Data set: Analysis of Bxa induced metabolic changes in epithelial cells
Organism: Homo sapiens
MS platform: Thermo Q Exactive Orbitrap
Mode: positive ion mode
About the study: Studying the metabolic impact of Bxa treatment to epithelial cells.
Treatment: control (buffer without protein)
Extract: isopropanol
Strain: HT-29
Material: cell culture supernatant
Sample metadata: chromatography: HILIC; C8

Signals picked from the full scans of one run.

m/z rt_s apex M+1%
403.094 306 2.5e4 25
250.988 307 9.4e4 -
320.161 307 6.5e4 -
309.137 307 2.5e4 -
260.074 307 2.4e4 -
214.096 307 2.0e4 -
209.102 307 2.1e4 -
483.377 308 3.8e4 50
426.170 308 1.9e4 -
141.000 309 7.1e4 -
284.179 309 2.0e4 -
264.077 310 1.9e4 -
515.170 311 2.4e4 30
309.137 311 2.0e4 -
283.175 311 1.6e5 -
166.072 311 9.5e4 -
226.180 311 3.2e4 -
556.442 311 2.7e4 -
309.118 311 2.5e4 -
419.317 311 2.4e4 46
436.227 311 2.2e4 29
229.118 311 2.0e4 -
305.157 311 1.9e4 -
280.150 311 3.0e4 -
257.075 312 1.7e5 9
107.070 312 2.0e4 -
137.046 312 7.6e4 -
399.251 312 7.5e4 -
100.076 313 4.6e4 -
458.322 313 2.6e4 51
123.080 313 2.1e4 -
260.113 313 4.4e4 15
424.364 313 3.2e4 -
374.171 313 2.2e4 26
400.254 313 2.0e4 -
468.390 314 3.1e4 -
198.076 314 2.4e4 -
368.095 314 6.6e4 22
496.421 314 2.6e4 -
680.481 314 2.3e4 -
570.458 315 4.4e4 -
215.089 315 1.9e4 -
383.116 315 8.3e4 -
384.115 315 8.1e4 17
147.076 315 2.7e4 -
576.535 315 6.3e4 41
125.071 315 2.3e4 -
394.353 315 1.9e4 -
271.093 316 5.6e4 -
466.317 316 4.4e4 33
307.027 316 3.0e4 -
244.191 316 3.6e4 -
228.196 316 1.6e5 14
455.346 316 3.6e4 -
402.270 316 1.9e4 -
257.113 317 1.9e5 11
233.063 317 6.5e4 -
128.071 317 3.3e4 -
123.100 317 2.4e4 -
214.084 317 1.9e4 -
338.212 317 6.3e4 24
212.103 317 2.5e4 -
540.447 318 2.3e4 -
550.629 318 1.4e5 36
482.406 318 6.6e4 27
402.243 318 2.2e4 -
505.390 318 6.9e4 51
438.379 318 5.4e4 26
448.338 318 3.9e4 -
236.055 318 2.5e4 -
158.118 319 3.3e4 -
288.119 319 2.5e4 -
203.103 319 2.1e4 -
522.598 320 3.1e4 46
227.175 320 3.9e4 -
318.191 320 2.0e4 -
273.254 320 2.9e4 -
80.948 320 2.1e4 -
210.058 321 1.9e4 -
331.109 321 1.3e5 17
303.078 321 8.6e4 14
708.512 321 3.5e4 -
391.102 321 2.5e4 -
320.097 321 2.2e4 -
310.101 321 2.0e4 -
441.330 322 8.5e4 43
491.374 322 3.3e4 62
163.133 322 1.1e5 -
392.146 323 1.9e4 -
480.335 324 2.9e4 56
265.004 324 2.3e4 -
172.956 324 1.8e5 -
113.964 324 1.6e5 -
89.507 324 1.4e5 -
159.969 324 1.0e5 -
144.982 324 7.9e4 -
131.930 324 7.0e4 -
174.953 324 6.5e4 -
223.988 324 5.4e4 -
287.889 324 4.6e4 -
